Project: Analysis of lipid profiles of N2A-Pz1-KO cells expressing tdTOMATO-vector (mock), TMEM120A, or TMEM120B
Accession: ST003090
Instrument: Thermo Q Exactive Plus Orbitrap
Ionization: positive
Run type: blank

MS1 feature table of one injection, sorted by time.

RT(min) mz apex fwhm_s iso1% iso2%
17.00 864.801 3.1e4 16 - -
17.02 470.156 1.7e4 210 - -
17.02 462.369 1.4e4 17 - -
17.02 468.322 1.5e4 185 - -
17.03 567.914 3.6e4 4 - -
17.03 618.581 2.0e4 123 - -
17.03 622.649 1.7e4 17 - -
17.04 565.946 2.1e4 399 - -
17.05 433.330 1.4e4 16 - -
17.07 645.557 1.8e4 13 - -
17.07 337.329 1.4e4 116 - -
17.08 567.914 3.8e4 4 - -
17.08 776.857 3.5e4 21 56 -
17.08 635.989 1.8e4 175 - -
17.08 315.252 1.5e4 20 - -
17.09 324.238 1.6e4 25 - -
17.09 763.845 1.5e4 13 - -
17.10 857.756 2.3e4 12 61 -
17.10 532.348 1.4e4 8 - -
17.12 445.408 1.4e4 6 - -
17.12 480.396 1.4e4 46 - -
17.13 450.255 2.5e4 375 - -
17.13 880.832 1.6e4 17 - -
17.15 878.816 4.2e4 13 - -
17.15 567.914 3.6e4 7 - -
17.15 512.467 1.5e4 96 - -
17.15 537.915 3.2e4 342 - -
17.15 762.842 2.0e4 25 - -
17.15 466.322 1.5e4 39 - -
17.16 854.807 2.5e4 11 - -
17.18 666.617 1.8e4 11 - -
17.20 879.819 2.6e4 12 - -
17.21 394.243 1.4e4 13 - -
17.22 1185.145 1.5e4 15 - -
17.23 567.914 3.3e4 8 - -
17.25 483.408 1.4e4 28 - -
17.26 904.832 5.3e4 13 57 -
17.26 380.222 1.7e4 122 - -
17.26 465.296 1.7e4 292 - -
17.28 340.269 1.4e4 47 - -
17.29 473.431 2.0e4 341 - -
17.29 344.316 1.8e4 359 - -
17.29 465.376 1.6e4 120 - -
17.29 331.339 1.4e4 67 - -
17.30 866.816 3.1e4 12 - -
17.30 450.872 1.4e4 15 - -
17.30 324.238 1.4e4 117 - -
17.33 567.913 3.5e4 12 - -
17.34 628.499 1.5e4 94 - -
17.34 357.355 1.5e4 29 - -
17.34 433.330 1.9e4 22 - -
17.34 867.819 1.9e4 16 - -
17.34 450.300 1.4e4 12 - -
17.35 810.790 1.6e4 12 - -
17.35 346.331 1.4e4 51 - -
17.37 567.914 3.6e4 11 - -
17.39 456.140 2.3e4 269 - -
17.39 1057.906 1.5e4 11 - -
17.40 565.566 1.4e4 61 - -
17.41 534.962 1.7e4 281 - -
17.42 1055.899 4.5e4 12 75 -
17.42 603.963 1.5e4 14 - -
17.42 400.350 1.4e4 11 - -
17.43 310.230 1.6e4 67 - -
17.45 334.202 1.7e4 27 - -
17.46 333.334 1.4e4 64 - -
17.47 364.342 1.6e4 176 - -
17.50 885.787 1.9e4 8 - -
17.50 359.206 1.5e4 28 - -
17.51 819.908 2.1e4 21 - -
17.51 673.589 1.9e4 10 - -
17.52 441.372 3.8e4 319 - -
17.53 567.913 3.2e4 6 - -
17.53 668.633 2.6e4 11 55 -
17.53 508.004 1.4e4 82 - -
17.54 881.835 4.6e4 12 - -
17.57 584.473 2.0e4 152 - -
17.57 437.373 1.5e4 33 - -
17.57 342.300 1.5e4 10 - -
17.59 818.904 3.0e4 22 - -
17.59 907.851 1.7e4 12 - -
17.61 804.889 1.8e4 27 - -
17.61 882.838 1.5e4 11 - -
17.62 420.404 1.6e4 77 - -
17.62 311.313 1.4e4 40 - -
17.63 906.848 2.5e4 14 - -
17.64 442.124 2.8e4 336 - -
17.65 567.914 3.3e4 7 - -
17.66 556.892 1.4e4 23 - -
17.66 603.963 1.4e4 7 - -
17.66 644.494 1.4e4 46 - -
17.69 553.893 1.8e4 77 - -
17.69 408.254 1.4e4 18 - -
17.72 567.914 3.0e4 5 - -
17.72 372.166 1.6e4 42 - -
17.75 894.848 1.7e4 17 - -
17.75 405.299 1.6e4 72 - -
17.76 838.821 1.9e4 11 69 -
17.76 450.300 1.6e4 16 - -
17.76 436.254 1.4e4 52 - -
17.77 567.913 3.3e4 5 - -
17.80 302.305 1.4e4 314 - -
17.80 833.240 1.4e4 52 - -
17.87 599.941 1.4e4 60 - -
17.88 522.442 1.4e4 6 - -
17.92 470.407 1.6e4 76 - -
17.92 483.408 1.4e4 59 - -
17.93 567.914 3.6e4 11 - -
17.94 860.951 2.2e4 27 - -
17.95 433.330 1.5e4 98 - -
17.95 315.178 1.5e4 11 - -
17.96 909.867 3.5e4 11 - -
17.98 861.955 1.4e4 28 - -
17.98 321.149 1.7e4 392 - -
17.98 478.446 1.6e4 76 - -
17.99 908.863 4.6e4 12 - -
17.99 567.914 3.5e4 6 - -
17.99 394.244 1.6e4 10 - -
18.02 335.880 4.2e4 337 - -
18.03 321.315 1.6e4 42 - -
18.04 359.206 1.6e4 14 - -
18.04 934.879 1.6e4 13 76 -
18.05 567.911 3.2e4 13 - -
18.05 589.530 1.6e4 123 - -
18.07 420.404 1.4e4 43 - -
18.07 449.360 1.4e4 46 - -
18.12 404.236 1.5e4 237 - -
18.15 567.914 3.4e4 18 - -
18.17 922.879 1.8e4 20 - -
18.18 312.253 1.6e4 96 - -
18.19 316.284 1.5e4 115 - -
18.20 354.225 1.4e4 44 - -
18.21 923.882 1.4e4 12 - -
18.22 500.467 1.5e4 128 - -
18.28 396.104 2.2e4 327 - -
18.30 685.203 1.4e4 252 - -
18.32 866.853 1.7e4 11 - -
18.32 405.299 1.6e4 237 - -
18.35 567.914 3.7e4 9 - -
18.44 422.269 1.6e4 173 - -
18.44 437.373 1.4e4 86 - -
18.46 567.914 3.4e4 5 - -
18.47 902.998 1.5e4 36 - -
18.48 331.340 1.6e4 234 - -
18.49 936.895 2.3e4 15 65 -
18.49 303.141 1.4e4 22 - -
18.50 392.227 1.4e4 66 - -
18.52 359.206 1.4e4 43 - -
18.53 348.274 1.4e4 65 - -
18.54 562.993 1.5e4 232 - -
18.55 462.369 1.4e4 78 - -
18.55 567.914 3.9e4 6 - -
18.55 455.298 1.5e4 13 - -
18.61 567.912 3.4e4 16 - -
18.67 603.963 1.5e4 17 - -
18.68 950.910 1.4e4 12 - -
18.74 556.892 1.4e4 185 - -
18.75 372.256 1.4e4 33 - -
18.77 478.446 1.4e4 96 - -
18.78 567.914 3.5e4 15 - -
18.79 833.240 1.5e4 219 - -
18.81 385.178 4.7e4 419 21 -
18.84 450.300 1.8e4 87 - -
18.84 310.230 1.4e4 12 - -
18.86 368.817 1.7e4 316 - -
18.92 567.914 3.5e4 4 - -
18.95 752.564 1.4e4 96 - -
18.96 567.914 3.3e4 3 - -
18.96 437.345 1.5e4 20 - -
18.98 598.017 1.5e4 231 - -
19.00 567.913 3.3e4 5 - -
19.02 568.983 2.5e4 288 - -
19.03 310.858 2.8e4 332 - -
19.03 413.017 1.4e4 34 - -
19.05 359.206 1.6e4 178 - -
19.07 594.908 1.5e4 226 - -
19.13 446.238 1.5e4 208 - -
19.15 567.914 3.2e4 9 - -
19.15 436.285 1.9e4 263 - -
19.15 436.254 1.6e4 49 - -
19.17 311.313 1.5e4 113 - -
19.19 567.911 3.3e4 8 - -
19.19 357.355 1.4e4 40 - -
19.19 426.306 1.4e4 5 - -
19.20 399.199 1.5e4 80 - -
19.23 324.238 1.4e4 9 - -
19.24 587.892 1.5e4 246 - -
19.26 522.443 1.4e4 8 - -
19.27 550.911 1.8e4 381 - -
19.28 392.264 1.6e4 329 - -
19.30 394.244 1.4e4 32 - -
19.31 337.877 1.6e4 284 - -
19.32 567.913 3.6e4 12 - -
19.32 536.035 1.5e4 224 - -
19.32 585.953 1.4e4 4 - -
19.36 567.914 3.4e4 9 - -
19.37 308.861 3.9e4 351 - -
19.37 491.341 1.4e4 17 - -
19.38 569.905 1.9e4 320 - -
19.38 349.215 1.4e4 114 - -
